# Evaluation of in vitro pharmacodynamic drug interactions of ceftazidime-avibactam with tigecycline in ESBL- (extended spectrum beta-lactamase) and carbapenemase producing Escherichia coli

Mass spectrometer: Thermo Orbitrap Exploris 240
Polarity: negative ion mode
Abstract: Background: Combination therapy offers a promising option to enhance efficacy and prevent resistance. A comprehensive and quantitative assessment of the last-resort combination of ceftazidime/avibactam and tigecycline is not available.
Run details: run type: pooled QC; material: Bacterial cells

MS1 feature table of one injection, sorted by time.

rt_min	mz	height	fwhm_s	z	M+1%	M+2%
18.64	61.018	1.9e6	4	-	-	-
18.66	134.895	3.8e5	9	-	-	-
18.66	131.036	2.2e5	2	-	-	-
18.66	66.010	2.0e5	2	-	-	-
18.66	90.010	1.6e5	2	-	-	-
18.67	136.863	2.4e5	3	-	-	-
18.68	73.030	6.1e5	6	-	-	-
18.72	61.018	2.0e6	3	-	-	-
18.72	132.868	1.1e6	89	-	-	-
18.74	194.909	8.3e4	4	-	-	-
18.75	68.014	5.6e5	9	-	-	-
18.75	131.036	2.4e5	3	-	-	-
18.75	90.010	2.2e5	3	-	-	-
18.76	61.018	2.1e6	3	-	-	-
18.77	155.002	9.2e5	2	-	-	-
18.78	132.057	4.3e5	8	-	-	-
18.79	61.018	2.0e6	2	-	-	-
18.80	83.025	1.2e6	2	-	-	-
18.80	65.015	7.8e5	7	-	-	-
18.81	86.000	1.1e5	76	-	-	-
18.82	136.863	2.7e5	10	-	-	-
18.85	116.929	1.0e6	64	-	-	-
18.89	145.052	4.1e5	7	-	-	-
18.89	66.010	2.2e5	5	-	-	-
18.89	122.036	1.7e5	7	-	-	-
18.89	108.020	1.1e5	7	-	-	-
18.89	134.073	1.1e5	7	-	-	-
18.90	83.025	2.1e6	6	-	-	-
18.90	136.863	2.4e5	11	-	-	-
18.90	90.010	1.9e5	4	-	-	-
18.91	73.030	6.9e5	13	-	-	-
18.92	155.002	9.6e5	13	-	-	-
18.99	134.895	4.1e5	24	-	-	-
19.00	61.018	2.0e6	4	-	-	-
19.00	123.902	4.8e5	47	-	-	-
19.01	65.015	2.1e6	10	-	-	-
19.01	83.025	1.8e6	6	-	-	-
19.01	145.052	3.8e5	2	-	-	-
19.01	107.045	3.6e5	2	-	-	-
19.02	61.018	1.9e6	2	-	-	-
19.03	73.030	6.5e5	6	-	-	-
19.04	155.002	8.7e5	3	-	-	-
19.07	83.025	1.8e6	5	-	-	-
19.11	61.018	1.9e6	6	-	-	-
19.11	60.018	1.1e5	13	-	-	-
19.12	155.002	9.4e5	48	-	-	-
19.13	134.895	3.9e5	5	-	-	-
19.15	233.985	1.4e5	2	-	-	-
19.17	136.863	2.2e5	9	-	-	-
19.19	157.052	4.5e5	19	-	-	-
19.19	156.057	1.2e5	18	-	-	-
19.19	214.074	1.1e5	18	-	-	-
19.20	61.018	1.9e6	6	-	-	-
19.20	136.863	2.1e5	7	-	-	-
19.21	60.017	9.8e4	6	-	-	-
19.22	83.025	2.3e6	8	-	-	-
19.22	68.014	5.4e5	13	-	-	-
19.22	131.036	3.1e5	5	-	-	-
19.22	66.010	3.0e5	6	-	-	-
19.22	90.010	2.9e5	4	-	-	-
19.22	99.020	1.4e5	4	-	-	-
19.22	117.021	8.7e4	8	-	-	-
19.24	73.030	6.9e5	8	-	-	-
19.27	68.014	4.0e5	3	-	-	-
19.28	194.949	2.0e5	3	-	-	-
19.31	136.863	2.5e5	4	-	-	-
19.32	61.018	2.0e6	3	-	-	-
19.32	203.094	8.4e4	19	-	-	-
19.36	171.068	7.8e5	18	-	-	-
19.36	73.030	7.5e5	7	-	-	-
19.36	198.079	3.4e5	18	1	13	-
19.36	213.090	3.2e5	3	-	-	-
19.36	172.063	3.1e5	17	-	-	-
19.36	189.078	2.5e5	15	-	-	-
19.36	225.090	2.4e5	18	-	-	-
19.36	210.079	2.2e5	3	-	-	-
19.36	200.094	2.1e5	15	-	-	-
19.36	183.068	2.0e5	8	-	-	-
19.36	212.094	1.9e5	17	-	-	-
19.36	184.063	1.9e5	18	-	-	-
19.36	185.083	1.9e5	8	-	-	-
19.36	187.063	1.6e5	20	-	-	-
19.36	237.090	1.6e5	3	-	-	-
19.36	190.074	1.6e5	8	-	-	-
19.36	216.089	1.6e5	8	-	-	-
19.36	196.063	1.5e5	3	-	-	-
19.36	169.052	1.4e5	3	-	-	-
19.36	228.089	1.3e5	4	-	-	-
19.36	239.105	1.3e5	3	-	-	-
19.36	211.074	1.1e5	13	-	-	-
19.36	227.105	1.1e5	4	-	-	-
19.36	182.047	1.1e5	3	-	-	-
19.36	174.067	1.1e5	3	-	-	-
19.36	223.074	1.0e5	3	-	-	-
19.36	170.047	9.7e4	3	-	-	-
19.36	252.100	9.6e4	3	-	-	-
19.36	158.047	9.2e4	4	-	-	-
19.36	224.094	9.2e4	4	-	-	-
19.36	197.083	8.6e4	5	-	-	-
19.36	243.100	8.4e4	13	-	-	-
19.39	194.949	1.3e5	6	-	-	-
19.42	68.014	5.6e5	10	-	-	-
19.42	90.010	5.0e5	2	-	-	-
19.42	99.020	1.9e5	3	-	-	-
19.42	104.026	1.7e5	5	-	-	-
19.42	93.010	1.4e5	4	-	-	-
19.42	137.036	1.1e5	4	-	-	-
19.43	66.010	4.5e5	4	-	-	-
19.43	108.020	1.9e5	10	-	-	-
19.43	116.026	1.6e5	6	-	-	-
19.43	117.021	8.5e4	3	-	-	-
19.45	61.018	2.0e6	10	-	-	-
19.45	68.014	5.6e5	6	-	-	-
19.46	145.052	7.4e5	5	-	-	-
19.46	130.041	4.5e5	5	-	-	-
19.46	131.036	3.8e5	2	-	-	-
19.46	110.036	2.2e5	25	-	-	-
19.46	144.057	1.9e5	6	-	-	-
19.46	205.073	1.1e5	6	-	-	-
19.46	107.038	8.4e4	5	-	-	-
19.50	154.943	1.7e5	5	-	-	-
19.54	90.010	3.9e5	2	-	-	-
19.54	131.036	3.7e5	2	-	-	-
19.56	73.030	7.7e5	9	-	-	-
19.56	136.863	2.2e5	17	-	-	-
19.58	91.030	1.2e6	2	1	6	-
19.64	116.026	1.9e5	3	-	-	-
19.64	104.026	1.7e5	3	-	-	-
19.65	145.052	8.6e5	3	-	-	-
19.65	132.057	8.0e5	6	-	-	-
19.65	124.052	7.0e5	12	-	-	-
19.65	130.041	5.7e5	3	1	9	-
19.65	146.073	1.9e5	3	-	-	-
19.66	66.010	2.7e5	8	-	-	-
19.66	237.090	1.3e5	3	-	-	-
19.66	228.089	8.7e4	13	-	-	-
19.71	233.985	9.2e4	4	-	-	-
19.71	252.841	8.4e4	7	-	-	-
19.72	61.018	2.0e6	11	-	-	-
19.73	68.014	6.4e5	18	-	-	-
19.74	90.010	2.4e5	3	-	-	-
19.75	73.030	8.7e5	11	-	-	-
19.76	194.949	2.0e5	2	-	-	-
19.76	154.943	1.7e5	5	-	-	-
19.76	156.941	1.0e5	2	-	-	-
19.76	196.947	9.1e4	4	-	-	-
19.78	61.018	2.1e6	7	-	-	-
19.89	61.018	2.1e6	11	-	-	-
19.89	68.014	5.8e5	4	-	-	-
19.89	277.010	9.0e4	3	-	-	-
19.92	145.052	9.9e5	5	-	-	-
19.92	132.057	8.1e5	5	-	-	-
19.92	117.021	9.2e4	6	-	-	-
19.93	61.988	2.2e6	6	-	-	-
19.93	73.030	9.3e5	10	-	-	-
19.96	155.037	1.2e5	8	-	-	-
